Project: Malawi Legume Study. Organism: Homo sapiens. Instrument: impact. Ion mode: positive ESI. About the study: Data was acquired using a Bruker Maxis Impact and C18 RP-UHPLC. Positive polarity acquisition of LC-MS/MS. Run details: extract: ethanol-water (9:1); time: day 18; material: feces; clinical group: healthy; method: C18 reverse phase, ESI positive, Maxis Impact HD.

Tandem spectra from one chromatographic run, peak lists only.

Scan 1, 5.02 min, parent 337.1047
- 82.9523: 6
- 151.0895: 7
- 162.0914: 6
- 180.1014: 10
- 181.1235: 7
- 186.0907: 6
- 213.9482: 14
- 216.0104: 8
- 221.1213: 8
- 253.7578: 8
- 258.9315: 11
- 295.3114: 7
- 313.1330: 8
- 318.2745: 8
- 327.1200: 7
- 333.9678: 7
- 335.2295: 6
- 337.1070: 100

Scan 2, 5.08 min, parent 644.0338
- 142.9435: 78
- 148.0673: 57
- 167.0373: 57
- 244.0921: 69
- 296.0901: 61
- 313.9209: 65
- 317.0674: 100
- 355.2617: 59
- 385.3718: 59
- 443.3141: 69
- 459.2915: 80
- 476.5560: 67
- 488.1720: 69
- 538.9984: 67
- 544.9307: 65
- 598.2712: 59
- 600.8223: 78
- 615.1013: 63

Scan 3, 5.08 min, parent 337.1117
- 99.9907: 59
- 160.9273: 70
- 201.0716: 78
- 203.0525: 84
- 227.1157: 65
- 228.9948: 62
- 263.1614: 65
- 266.0188: 65
- 286.9230: 76
- 293.1417: 100
- 294.2267: 78
- 296.3124: 62
- 304.1816: 81
- 306.9081: 73
- 313.2051: 62
- 314.0347: 76
- 324.1139: 76
- 330.9082: 95

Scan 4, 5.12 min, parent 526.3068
- 88.0454: 15
- 111.1205: 17
- 140.0865: 9
- 155.0123: 10
- 169.1180: 9
- 277.0996: 9
- 298.0870: 16
- 339.2821: 21
- 341.3061: 100
- 342.3094: 19
- 421.2792: 13
- 422.2849: 10
- 464.2185: 9
- 466.2066: 24
- 481.0818: 9
- 483.6660: 12
- 523.2833: 18
- 524.2889: 12

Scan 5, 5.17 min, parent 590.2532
- 180.1098: 11
- 238.1096: 10
- 255.0186: 10
- 280.0335: 10
- 299.1313: 13
- 303.1721: 30
- 329.1713: 10
- 342.1867: 10
- 343.1661: 100
- 344.1733: 11
- 407.1616: 14
- 411.2378: 11
- 417.9285: 9
- 465.2295: 15
- 466.2310: 13
- 505.7653: 10
- 588.2842: 11
- 590.2490: 15

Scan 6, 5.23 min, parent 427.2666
- 83.0937: 3
- 86.1005: 4
- 95.0455: 3
- 136.9905: 3
- 173.0203: 3
- 254.2466: 6
- 281.9580: 4
- 284.7143: 4
- 285.2442: 100
- 286.2496: 16
- 287.2480: 7
- 296.2013: 3
- 365.2082: 4
- 371.1373: 4
- 387.8033: 4
- 408.2480: 14
- 413.0358: 3
- 427.2628: 4

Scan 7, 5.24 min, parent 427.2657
- 95.0902: 4
- 109.1051: 4
- 155.0122: 5
- 211.2008: 8
- 216.0682: 4
- 220.9401: 3
- 221.0331: 3
- 254.2531: 10
- 285.2451: 100
- 286.1871: 3
- 286.2483: 24
- 332.2298: 3
- 340.2063: 3
- 357.2412: 4
- 365.2148: 6
- 370.7910: 4
- 408.2525: 24
- 427.2624: 9

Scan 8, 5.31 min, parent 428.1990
- 131.0106: 8
- 137.0248: 7
- 139.1171: 6
- 161.0342: 9
- 165.0973: 9
- 191.0347: 7
- 203.1720: 6
- 261.0323: 12
- 266.1175: 7
- 276.1253: 10
- 285.1710: 7
- 285.2435: 100
- 286.2487: 17
- 347.6662: 7
- 387.9990: 6
- 410.2892: 6
- 426.2636: 18
- 428.2044: 21

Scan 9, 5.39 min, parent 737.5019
- 130.0912: 5
- 184.0732: 24
- 190.0767: 5
- 213.1200: 5
- 296.1827: 5
- 320.8792: 5
- 347.1717: 5
- 373.0510: 5
- 373.2380: 5
- 425.3213: 5
- 428.1898: 5
- 437.1888: 8
- 506.2256: 5
- 516.3594: 9
- 548.1375: 7
- 683.6167: 5
- 734.4345: 5
- 737.5026: 100

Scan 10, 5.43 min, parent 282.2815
- 79.0560: 5
- 81.0770: 7
- 115.0648: 6
- 115.9645: 7
- 123.1270: 9
- 124.0993: 6
- 133.9736: 6
- 135.1188: 8
- 139.1116: 7
- 172.9493: 6
- 219.9640: 5
- 258.1290: 6
- 258.9235: 7
- 261.0350: 6
- 263.0330: 7
- 265.2733: 5
- 269.1107: 5
- 282.2821: 100

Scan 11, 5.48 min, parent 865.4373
- 215.1036: 8
- 292.2979: 9
- 294.3196: 7
- 454.5511: 6
- 534.3130: 8
- 573.2954: 6
- 581.8132: 6
- 637.2617: 10
- 680.0789: 6
- 774.4081: 8
- 789.2151: 8
- 808.5886: 9
- 823.0004: 7
- 823.4908: 6
- 834.3767: 6
- 835.3620: 6
- 863.4396: 6
- 865.4385: 100

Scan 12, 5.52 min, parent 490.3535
- 85.0326: 36
- 160.9318: 6
- 170.9216: 7
- 201.0297: 6
- 208.9351: 6
- 256.0110: 6
- 313.2793: 6
- 350.2859: 6
- 419.1565: 7
- 437.1805: 6
- 447.7599: 7
- 455.2772: 6
- 487.2533: 10
- 487.2923: 28
- 488.0623: 6
- 488.2948: 8
- 488.3297: 8
- 490.3540: 100

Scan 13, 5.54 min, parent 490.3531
- 85.0353: 14
- 97.0684: 6
- 131.0880: 11
- 144.1046: 12
- 154.9433: 7
- 239.2397: 11
- 313.1909: 7
- 313.2810: 7
- 419.1794: 8
- 439.2020: 6
- 449.7362: 7
- 462.1941: 7
- 467.7406: 6
- 487.2162: 6
- 487.2558: 8
- 487.3029: 7
- 488.2839: 21
- 490.3548: 100

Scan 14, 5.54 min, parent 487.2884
- 85.0307: 25
- 86.0349: 13
- 149.1301: 11
- 156.9724: 14
- 230.1488: 11
- 257.2671: 16
- 314.2855: 12
- 343.2925: 18
- 383.0938: 16
- 419.1751: 40
- 424.3911: 12
- 424.4843: 13
- 440.8199: 12
- 452.5010: 12
- 477.2273: 12
- 484.2597: 15
- 485.3065: 17
- 487.2852: 100

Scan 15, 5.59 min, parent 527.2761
- 96.0940: 7
- 98.9886: 9
- 106.0545: 17
- 142.0302: 10
- 142.9416: 16
- 155.0144: 18
- 339.2951: 7
- 341.3050: 100
- 342.3120: 15
- 354.3038: 8
- 402.6966: 7
- 421.2701: 23
- 467.7674: 8
- 478.2513: 7
- 508.2834: 7
- 508.3240: 9
- 517.0452: 7
- 525.2808: 8

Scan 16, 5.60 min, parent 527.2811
- 88.0319: 9
- 106.0540: 18
- 142.9389: 18
- 147.0794: 8
- 163.1234: 7
- 173.0246: 16
- 228.8339: 8
- 280.2668: 11
- 292.1722: 11
- 339.2825: 8
- 341.3073: 100
- 342.3127: 17
- 354.3138: 18
- 421.2696: 22
- 422.2694: 12
- 462.2576: 9
- 478.2376: 12
- 527.2810: 9

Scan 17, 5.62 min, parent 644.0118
- 127.0428: 12
- 136.9204: 14
- 172.9456: 28
- 195.9622: 12
- 213.9725: 15
- 232.1206: 11
- 317.0701: 20
- 539.2708: 58
- 541.2646: 10
- 557.2820: 100
- 558.2727: 13
- 580.3080: 15
- 593.3121: 16
- 616.3240: 27
- 617.3311: 11
- 641.0074: 12
- 642.3492: 12
- 644.0161: 39

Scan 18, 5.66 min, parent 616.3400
- 186.9684: 51
- 243.9409: 75
- 244.9291: 55
- 245.9384: 100
- 247.9343: 81
- 274.9331: 69
- 287.9481: 71
- 289.9464: 73
- 290.9271: 55
- 313.2740: 87
- 329.9591: 49
- 331.9586: 83
- 351.9573: 56
- 352.9404: 54
- 373.9592: 50
- 413.9785: 91
- 475.9919: 58
- 540.0101: 49

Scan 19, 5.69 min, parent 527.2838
- 83.0921: 6
- 88.0444: 30
- 106.0548: 23
- 106.0783: 6
- 109.1031: 6
- 138.0231: 6
- 142.9435: 58
- 155.0136: 12
- 226.9379: 6
- 292.1030: 7
- 298.0298: 7
- 341.3065: 100
- 342.3105: 28
- 354.3069: 16
- 421.2719: 17
- 507.3928: 7
- 508.2999: 15
- 515.6978: 8

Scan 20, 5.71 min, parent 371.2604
- 85.0328: 100
- 93.0767: 14
- 109.1066: 14
- 140.0459: 14
- 144.0996: 23
- 159.1170: 27
- 161.1281: 14
- 163.1140: 13
- 189.1298: 13
- 211.2147: 15
- 235.1696: 23
- 268.2691: 16
- 276.9751: 19
- 313.2391: 34
- 323.8356: 22
- 354.2690: 15
- 355.0690: 14
- 371.2622: 67

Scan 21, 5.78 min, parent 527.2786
- 85.1068: 5
- 88.0440: 13
- 106.0523: 9
- 125.9675: 5
- 142.9411: 68
- 155.0118: 11
- 215.1168: 5
- 260.0305: 5
- 341.3059: 100
- 342.3084: 26
- 367.3351: 5
- 416.3380: 5
- 421.2695: 8
- 508.3040: 13
- 524.2535: 5
- 524.3993: 6
- 525.3060: 6
- 527.2753: 11

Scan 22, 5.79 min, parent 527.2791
- 88.0428: 12
- 98.9859: 9
- 106.0536: 5
- 142.9207: 5
- 142.9421: 66
- 145.1044: 6
- 153.0591: 4
- 155.0141: 17
- 173.0228: 16
- 339.2575: 4
- 341.3066: 100
- 342.3077: 12
- 354.3040: 9
- 354.3331: 6
- 421.2735: 7
- 508.2999: 8
- 509.3137: 6
- 527.2721: 5

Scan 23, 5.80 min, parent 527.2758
- 88.0467: 6
- 100.0780: 8
- 106.0545: 19
- 142.9175: 6
- 142.9413: 100
- 155.0165: 5
- 173.0211: 9
- 260.0571: 8
- 298.1826: 4
- 339.2948: 8
- 341.3084: 90
- 342.3128: 17
- 354.3004: 15
- 421.2740: 15
- 466.2759: 4
- 508.3120: 9
- 510.3624: 5
- 527.2723: 5

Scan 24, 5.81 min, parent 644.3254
- 136.9267: 27
- 154.9363: 25
- 172.9458: 22
- 190.9539: 17
- 213.9729: 20
- 317.0615: 17
- 521.2496: 16
- 539.2691: 79
- 540.2795: 29
- 557.2796: 100
- 558.2847: 27
- 575.2846: 9
- 580.3025: 15
- 598.3025: 27
- 616.3176: 18
- 617.3320: 10
- 621.3315: 11
- 642.3852: 13

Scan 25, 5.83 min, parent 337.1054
- 133.0695: 8
- 213.1828: 9
- 251.1327: 6
- 260.0360: 11
- 261.0279: 6
- 261.9399: 8
- 269.9332: 9
- 283.8757: 8
- 287.0860: 8
- 293.9997: 8
- 298.1199: 6
- 311.9583: 10
- 312.1922: 8
- 316.9940: 10
- 327.1789: 7
- 330.8784: 7
- 331.2318: 10
- 337.1081: 100

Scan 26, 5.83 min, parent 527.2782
- 88.0444: 5
- 106.0488: 9
- 142.9418: 60
- 155.0135: 10
- 160.9528: 7
- 267.2678: 8
- 341.2682: 5
- 341.3061: 100
- 342.2414: 5
- 342.3097: 14
- 343.3099: 6
- 354.2982: 8
- 361.2403: 5
- 421.2702: 11
- 449.2037: 5
- 492.2455: 5
- 510.3163: 6
- 527.2782: 8

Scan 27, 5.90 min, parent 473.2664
- 79.0595: 7
- 85.0382: 12
- 86.0996: 12
- 120.9705: 13
- 146.0032: 7
- 171.1169: 7
- 190.9701: 7
- 195.0045: 15
- 233.0866: 6
- 313.2760: 42
- 314.2796: 7
- 353.2686: 7
- 415.2197: 19
- 433.2311: 100
- 434.2300: 14
- 449.2058: 11
- 452.2483: 9
- 470.3373: 9

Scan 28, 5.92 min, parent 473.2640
- 85.0303: 11
- 107.0890: 11
- 169.1832: 11
- 192.9596: 10
- 194.8954: 11
- 195.0018: 12
- 210.9789: 11
- 267.1298: 11
- 308.9345: 19
- 313.2772: 48
- 348.2053: 10
- 415.2266: 12
- 429.2310: 22
- 433.2352: 100
- 434.2364: 12
- 449.2024: 31
- 451.2122: 11
- 467.5342: 12

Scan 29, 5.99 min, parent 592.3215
- 180.1047: 47
- 181.1094: 3
- 231.1516: 4
- 271.1481: 3
- 273.1607: 6
- 299.1406: 35
- 300.1445: 13
- 301.1562: 100
- 302.1571: 17
- 303.1718: 39
- 304.1738: 9
- 305.1796: 3
- 343.1659: 10
- 359.0970: 3
- 466.2328: 7
- 589.3073: 5
- 590.3060: 3
- 592.3195: 9

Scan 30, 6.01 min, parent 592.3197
- 180.1052: 31
- 181.1074: 13
- 271.1455: 4
- 273.1628: 4
- 299.1413: 26
- 300.1455: 10
- 301.1562: 100
- 302.1625: 16
- 303.1696: 27
- 304.1722: 10
- 343.1638: 6
- 464.2221: 4
- 466.2388: 10
- 467.2437: 3
- 590.3045: 4

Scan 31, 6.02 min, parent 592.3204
- 124.0815: 3
- 180.1049: 31
- 259.1443: 3
- 273.1636: 10
- 299.1396: 29
- 300.1442: 5
- 301.1551: 100
- 302.1595: 21
- 303.1727: 28
- 304.1779: 4
- 343.1682: 5
- 466.2371: 9
- 467.2391: 3
- 592.3190: 5

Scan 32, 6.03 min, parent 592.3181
- 124.0782: 4
- 179.0967: 3
- 180.1046: 35
- 181.1055: 7
- 271.1440: 5
- 273.1624: 7
- 299.1415: 28
- 300.1427: 7
- 301.1553: 100
- 302.1589: 23
- 303.1711: 36
- 304.1727: 7
- 466.2304: 15
- 467.2372: 4
- 590.3105: 4
- 592.3137: 4

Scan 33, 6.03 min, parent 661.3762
- 229.1678: 15
- 242.8815: 8
- 274.1276: 7
- 295.0392: 8
- 296.0171: 8
- 296.2433: 9
- 337.0010: 7
- 367.9142: 9
- 389.0457: 7
- 415.9704: 7
- 506.2346: 8
- 525.2900: 8
- 554.2005: 9
- 556.2406: 8
- 570.6651: 9
- 592.8489: 8
- 612.9913: 9
- 661.3717: 100

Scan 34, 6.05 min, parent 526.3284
- 83.0900: 6
- 88.0447: 24
- 106.0426: 8
- 106.0564: 13
- 173.0190: 7
- 225.0078: 6
- 237.9114: 6
- 242.0396: 8
- 250.1936: 6
- 341.3055: 100
- 342.3095: 48
- 354.3010: 7
- 421.2705: 17
- 422.2825: 10
- 463.2215: 9
- 508.3065: 17
- 509.3022: 7
- 524.2802: 8

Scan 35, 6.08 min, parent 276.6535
- 84.9640: 7
- 107.0854: 7
- 124.1233: 6
- 149.0270: 100
- 163.0883: 7
- 191.0715: 8
- 210.9638: 8
- 234.9387: 8
- 246.9710: 6
- 254.9384: 8

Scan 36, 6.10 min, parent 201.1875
- 81.0782: 13
- 83.0923: 8
- 89.0646: 18
- 95.0888: 9
- 97.0679: 5
- 97.1059: 7
- 99.0867: 7
- 103.0794: 28
- 117.0031: 5
- 117.0944: 23
- 121.1083: 5
- 125.1044: 7
- 166.1399: 5
- 177.1133: 5
- 179.1082: 7
- 181.1626: 6
- 199.1155: 5
- 201.1872: 100

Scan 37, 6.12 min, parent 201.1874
- 81.0742: 7
- 87.0493: 6
- 89.0646: 51
- 95.0911: 5
- 97.0677: 4
- 97.1064: 15
- 103.0793: 11
- 116.0034: 5
- 117.0968: 14
- 121.0888: 5
- 156.9799: 7
- 159.1462: 8
- 176.9651: 5
- 177.9848: 6
- 178.9895: 4
- 179.1171: 5
- 181.1684: 7
- 201.1879: 100

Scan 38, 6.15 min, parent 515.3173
- 104.1106: 12
- 140.0697: 1
- 242.2729: 1
- 287.7173: 1
- 313.2765: 2
- 314.2824: 1
- 415.2216: 2
- 423.7732: 1
- 427.2785: 1
- 436.2212: 1
- 456.2508: 2
- 459.1901: 1
- 459.2492: 10
- 472.9130: 1
- 477.5668: 1
- 512.8096: 2
- 513.8157: 9
- 515.3187: 100

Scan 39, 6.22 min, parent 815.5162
- 184.0780: 36
- 193.1624: 7
- 421.2375: 7
- 429.7958: 6
- 446.7777: 6
- 454.7346: 7
- 518.3224: 5
- 543.2416: 5
- 551.4098: 6
- 552.5409: 19
- 629.4551: 8
- 759.0859: 6
- 766.0665: 6
- 771.9993: 10
- 783.8716: 5
- 790.8824: 6
- 813.5443: 6
- 815.5129: 100

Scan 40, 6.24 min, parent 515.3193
- 104.1128: 4
- 164.9601: 3
- 173.0198: 4
- 175.1545: 3
- 242.2809: 4
- 340.2957: 5
- 371.3350: 3
- 383.1459: 4
- 435.0927: 4
- 459.2457: 4
- 474.7131: 4
- 475.2909: 3
- 479.3317: 4
- 489.6808: 4
- 499.2777: 4
- 513.2848: 4
- 513.8123: 4
- 515.3158: 100

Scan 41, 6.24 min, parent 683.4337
- 104.1130: 3
- 214.1130: 3
- 264.2687: 4
- 323.1217: 3
- 323.2387: 3
- 368.2049: 3
- 377.2457: 3
- 420.1480: 3
- 421.2126: 3
- 492.5747: 3
- 538.5132: 4
- 575.2598: 3
- 597.3255: 5
- 599.3253: 4
- 632.3880: 3
- 643.2120: 4
- 681.4819: 3
- 683.4332: 100

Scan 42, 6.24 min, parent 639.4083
- 75.0471: 4
- 142.9234: 3
- 171.0959: 3
- 228.0127: 4
- 228.1376: 3
- 248.9582: 3
- 325.2480: 4
- 341.2209: 4
- 419.0331: 3
- 435.2180: 4
- 441.2682: 5
- 459.1753: 4
- 484.7552: 3
- 495.4352: 3
- 553.2963: 12
- 597.0920: 4
- 602.2019: 4
- 639.4099: 100

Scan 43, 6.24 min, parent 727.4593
- 104.1105: 5
- 154.9918: 4
- 184.0791: 6
- 232.9430: 3
- 330.8561: 3
- 364.2945: 3
- 381.1329: 4
- 438.2089: 4
- 452.2109: 4
- 527.3537: 4
- 536.1977: 4
- 568.2068: 4
- 624.7475: 5
- 638.8967: 5
- 639.7477: 4
- 642.3882: 3
- 662.6503: 3
- 727.4649: 100

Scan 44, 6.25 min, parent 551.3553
- 83.0859: 4
- 127.1510: 4
- 136.9362: 4
- 154.9350: 5
- 187.0944: 5
- 197.9875: 4
- 204.0919: 5
- 212.1475: 6
- 217.1986: 5
- 288.9332: 4
- 305.0804: 6
- 341.3143: 5
- 359.8302: 4
- 461.2741: 5
- 515.3656: 5
- 534.3243: 8
- 548.2980: 13
- 551.3566: 100

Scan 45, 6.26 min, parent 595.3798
- 112.0556: 2
- 174.0883: 3
- 199.0933: 3
- 205.0217: 3
- 243.1251: 3
- 301.1580: 13
- 302.1514: 4
- 303.1650: 3
- 304.1772: 6
- 313.2782: 3
- 339.2915: 3
- 344.0860: 3
- 347.1435: 2
- 433.2322: 3
- 509.2631: 6
- 524.8864: 2
- 593.3470: 4
- 595.3832: 100

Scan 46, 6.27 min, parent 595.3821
- 83.0912: 2
- 129.0596: 2
- 180.1049: 3
- 181.1089: 4
- 273.1511: 2
- 301.1538: 8
- 302.1593: 2
- 303.1783: 3
- 304.1804: 5
- 339.2967: 4
- 375.2090: 2
- 467.2440: 2
- 509.2705: 4
- 511.2721: 2
- 525.6423: 3
- 532.6493: 2
- 593.4329: 4
- 595.3823: 100

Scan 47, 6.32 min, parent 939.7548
- 321.2111: 8
- 339.2216: 40
- 340.2255: 7
- 345.2383: 12
- 357.2328: 45
- 358.2355: 8
- 375.2426: 19
- 376.2467: 4
- 639.4874: 100
- 640.4905: 37
- 641.4911: 8

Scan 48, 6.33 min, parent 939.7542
- 321.2111: 8
- 339.2220: 36
- 340.2253: 8
- 345.2385: 11
- 357.2327: 41
- 358.2352: 8
- 375.2419: 19
- 376.2469: 4
- 639.4876: 100
- 640.4906: 41
- 641.4947: 7

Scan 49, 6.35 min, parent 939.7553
- 321.2094: 8
- 339.2210: 36
- 340.2234: 7
- 345.2378: 7
- 357.2312: 46
- 358.2375: 12
- 375.2413: 22
- 376.2497: 4
- 639.4877: 100
- 640.4910: 44
- 641.4909: 9

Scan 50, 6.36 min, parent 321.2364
- 81.0749: 41
- 103.0249: 42
- 107.0890: 51
- 161.1331: 42
- 163.0054: 58
- 182.1670: 100
- 188.0087: 47
- 198.1201: 47
- 223.0400: 37
- 243.1389: 39
- 246.9939: 85
- 264.0536: 59
- 285.2349: 44
- 304.1750: 39
- 306.2772: 49
- 308.2542: 42
- 319.1788: 39
- 319.2195: 76

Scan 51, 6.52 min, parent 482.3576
- 85.0361: 23
- 104.1110: 57
- 105.1225: 31
- 129.0804: 27
- 184.0744: 42
- 189.1547: 22
- 226.0830: 23
- 243.2217: 29
- 262.1027: 28
- 313.2735: 77
- 339.2902: 74
- 340.2934: 33
- 341.3041: 100
- 352.3680: 32
- 411.2600: 23
- 441.3757: 75
- 443.2520: 27
- 480.3493: 68

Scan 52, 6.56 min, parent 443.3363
- 81.0767: 19
- 88.0467: 10
- 121.1030: 12
- 165.0938: 12
- 173.1353: 17
- 177.1668: 13
- 191.1801: 9
- 203.1801: 12
- 204.1866: 14
- 215.1765: 11
- 247.2055: 15
- 263.2507: 12
- 300.0299: 11
- 405.3261: 11
- 423.3656: 22
- 424.3616: 11
- 441.3823: 13
- 443.3396: 100

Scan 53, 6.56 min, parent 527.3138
- 88.0436: 17
- 106.0531: 10
- 173.0275: 7
- 185.0385: 5
- 217.2383: 5
- 232.0149: 4
- 267.2741: 5
- 311.1814: 4
- 329.0022: 5
- 341.3055: 100
- 342.3094: 16
- 354.2992: 8
- 355.3061: 6
- 421.2785: 21
- 422.2933: 5
- 508.3059: 8
- 510.3216: 5
- 527.3196: 6

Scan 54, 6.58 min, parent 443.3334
- 81.0756: 8
- 101.0751: 7
- 135.1231: 10
- 155.0195: 9
- 175.1533: 9
- 180.9558: 7
- 199.0216: 8
- 234.1072: 11
- 237.1654: 8
- 240.9589: 7
- 287.3040: 7
- 310.2774: 7
- 315.1002: 7
- 317.2026: 13
- 355.2116: 7
- 401.2142: 7
- 439.8265: 9
- 443.3340: 100

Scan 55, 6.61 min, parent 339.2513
- 83.0917: 8
- 90.0587: 7
- 121.0703: 9
- 169.0601: 7
- 180.0835: 7
- 189.1320: 13
- 200.1487: 7
- 213.1226: 9
- 240.1188: 7
- 270.0045: 6
- 273.8879: 7
- 297.9334: 10
- 319.6790: 10
- 323.2856: 7
- 336.7322: 9
- 337.1052: 100
- 337.2006: 9
- 339.2479: 73

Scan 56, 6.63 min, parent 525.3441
- 83.0901: 6
- 88.0442: 19
- 98.9896: 7
- 106.0532: 12
- 155.0138: 10
- 173.0227: 6
- 260.0616: 9
- 312.8513: 6
- 341.3076: 100
- 342.3065: 32
- 355.3245: 8
- 421.2711: 9
- 422.2753: 6
- 425.4735: 6
- 508.3006: 6
- 522.3582: 9
- 523.2490: 5
- 525.3443: 41

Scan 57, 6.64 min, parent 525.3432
- 88.0446: 26
- 155.0128: 11
- 173.0244: 7
- 184.0759: 12
- 242.0426: 3
- 260.0579: 5
- 339.2970: 6
- 341.2570: 6
- 341.3056: 100
- 342.3123: 20
- 354.2960: 13
- 421.2697: 13
- 422.2761: 5
- 465.2322: 4
- 482.6669: 4
- 508.3117: 12
- 523.3513: 4
- 525.3427: 53

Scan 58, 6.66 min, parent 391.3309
- 116.9234: 9
- 124.1201: 7
- 158.9045: 6
- 184.0759: 7
- 198.9727: 9
- 264.8420: 11
- 268.0915: 8
- 269.0350: 6
- 277.1530: 10
- 277.1802: 10
- 304.2984: 11
- 343.1663: 6
- 343.2123: 6
- 349.9549: 6
- 351.0766: 9
- 363.2534: 11
- 389.2664: 14
- 391.3328: 100

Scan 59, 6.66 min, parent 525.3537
- 88.0443: 31
- 98.9913: 7
- 106.0547: 18
- 155.0116: 9
- 173.0231: 10
- 184.0765: 15
- 260.0510: 10
- 261.0600: 7
- 267.2712: 7
- 337.1939: 6
- 341.3062: 100
- 342.3043: 28
- 354.2946: 9
- 421.2343: 7
- 421.2737: 26
- 508.3046: 17
- 522.3556: 5
- 525.3513: 25

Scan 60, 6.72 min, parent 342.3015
- 77.9561: 9
- 86.0655: 100
- 95.0891: 8
- 97.0984: 10
- 104.0616: 9
- 104.0769: 36
- 105.0372: 12
- 131.0029: 9
- 161.0097: 6
- 172.9502: 7
- 184.0501: 8
- 211.1708: 7
- 212.2415: 8
- 258.0170: 7
- 262.2225: 10
- 268.9643: 11
- 305.2961: 8
- 342.3045: 56

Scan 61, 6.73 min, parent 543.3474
- 165.1612: 6
- 202.0911: 6
- 252.1103: 9
- 252.8635: 7
- 264.9701: 7
- 278.1658: 8
- 293.2072: 8
- 332.0936: 7
- 339.2219: 6
- 402.6985: 7
- 426.2939: 7
- 428.9678: 7
- 441.3874: 7
- 451.2079: 8
- 460.5118: 6
- 478.9451: 6
- 541.4984: 10
- 543.3508: 100

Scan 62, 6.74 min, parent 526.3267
- 88.0445: 34
- 95.0940: 8
- 106.0544: 17
- 155.0146: 18
- 173.0196: 12
- 184.0755: 71
- 185.0760: 12
- 260.0565: 9
- 285.2745: 9
- 341.3064: 100
- 342.3069: 25
- 343.3066: 10
- 354.3055: 9
- 421.2702: 20
- 508.3109: 17
- 524.3140: 8
- 524.3735: 33
- 526.3275: 16

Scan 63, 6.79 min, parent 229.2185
- 81.0739: 7
- 84.0677: 7
- 85.1047: 19
- 89.0667: 7
- 99.0859: 7
- 103.0775: 10
- 111.0767: 6
- 111.1240: 9
- 113.9694: 8
- 116.1135: 6
- 123.1182: 6
- 135.1235: 8
- 149.1426: 7
- 154.1300: 9
- 174.1607: 8
- 194.0409: 11
- 211.1375: 11
- 229.2183: 100

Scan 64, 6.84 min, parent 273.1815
- 82.9552: 6
- 85.1078: 4
- 86.1048: 5
- 90.0648: 6
- 113.0933: 5
- 113.1293: 5
- 135.0923: 7
- 140.0724: 6
- 192.9614: 5
- 193.1984: 6
- 195.7663: 4
- 211.2154: 4
- 212.2151: 18
- 213.2172: 6
- 230.2231: 10
- 248.2334: 13
- 260.1589: 6
- 273.1826: 100

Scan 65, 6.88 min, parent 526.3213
- 88.0428: 6
- 106.0524: 16
- 155.0114: 10
- 184.0765: 17
- 198.9745: 5
- 242.0481: 4
- 260.0546: 6
- 339.2948: 9
- 341.3060: 100
- 342.3105: 22
- 355.2927: 4
- 401.2948: 4
- 421.2784: 19
- 422.2724: 11
- 459.2276: 4
- 508.2978: 9
- 509.3217: 4
- 524.3585: 11

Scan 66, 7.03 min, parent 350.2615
- 75.0318: 19
- 77.9883: 16
- 85.1064: 11
- 131.0098: 23
- 149.0164: 15
- 153.0051: 9
- 199.0581: 10
- 223.0429: 12
- 270.1973: 16
- 312.2602: 17
- 313.2047: 20
- 313.2799: 33
- 314.2816: 9
- 315.2865: 11
- 326.7162: 11
- 331.2145: 31
- 348.1710: 11
- 350.2593: 100

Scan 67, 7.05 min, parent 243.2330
- 85.1061: 12
- 89.0642: 8
- 97.0710: 6
- 99.1213: 11
- 101.0660: 4
- 103.0766: 5
- 111.1232: 6
- 129.0926: 11
- 131.0121: 9
- 149.1334: 6
- 168.9971: 7
- 173.1575: 10
- 191.1709: 6
- 200.1813: 4
- 243.2359: 100

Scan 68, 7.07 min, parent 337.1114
- 80.9512: 61
- 113.1320: 50
- 186.0778: 100
- 189.0087: 46
- 214.1032: 43
- 221.0833: 43
- 271.2017: 48
- 335.1650: 72

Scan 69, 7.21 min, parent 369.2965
- 85.1069: 8
- 105.0789: 9
- 109.1014: 8
- 110.9841: 15
- 118.0776: 10
- 184.0753: 19
- 186.0602: 7
- 192.0805: 8
- 211.0585: 9
- 211.0995: 8
- 260.2389: 9
- 277.2748: 8
- 309.3277: 10
- 325.9388: 8
- 353.2730: 8
- 359.1887: 8
- 362.7909: 8
- 369.2998: 100

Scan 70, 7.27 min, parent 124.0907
- 83.0692: 8
- 102.9633: 5
- 115.9684: 4
- 124.0910: 100

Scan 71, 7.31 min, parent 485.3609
- 104.1117: 9
- 117.0968: 10
- 155.0098: 10
- 184.0563: 4
- 189.0791: 7
- 239.2430: 6
- 311.3147: 6
- 313.2754: 42
- 314.2782: 21
- 333.7536: 5
- 453.3740: 4
- 467.3841: 7
- 468.2832: 5
- 482.2706: 5
- 482.3891: 8
- 482.4483: 5
- 483.4104: 7
- 485.3576: 100

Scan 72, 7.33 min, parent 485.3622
- 109.1129: 7
- 155.0159: 6
- 227.1453: 6
- 229.1266: 10
- 245.1734: 11
- 313.2729: 45
- 314.2783: 10
- 341.3044: 7
- 342.3141: 9
- 443.8181: 7
- 445.2733: 8
- 449.2866: 7
- 467.2690: 8
- 468.2632: 6
- 482.3428: 6
- 482.4067: 14
- 483.4380: 11
- 485.3582: 100

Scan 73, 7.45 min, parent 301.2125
- 75.0482: 1
- 81.0737: 1
- 83.0904: 2
- 96.0966: 1
- 97.1059: 1
- 104.0785: 1
- 117.0976: 2
- 153.1331: 1
- 208.7966: 1
- 239.2392: 2
- 240.2409: 6
- 257.2474: 4
- 258.2118: 2
- 258.2531: 17
- 259.2581: 7
- 276.2615: 7
- 299.2766: 1
- 301.2130: 100

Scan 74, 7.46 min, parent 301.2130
- 81.0790: 2
- 85.1075: 2
- 97.0986: 1
- 102.1045: 1
- 109.1065: 1
- 118.1020: 1
- 132.1084: 1
- 137.1340: 2
- 240.2425: 4
- 257.2478: 3
- 258.1549: 1
- 258.2520: 11
- 259.2337: 2
- 259.2554: 2
- 275.2620: 2
- 276.2609: 5
- 299.3070: 1
- 301.2110: 100
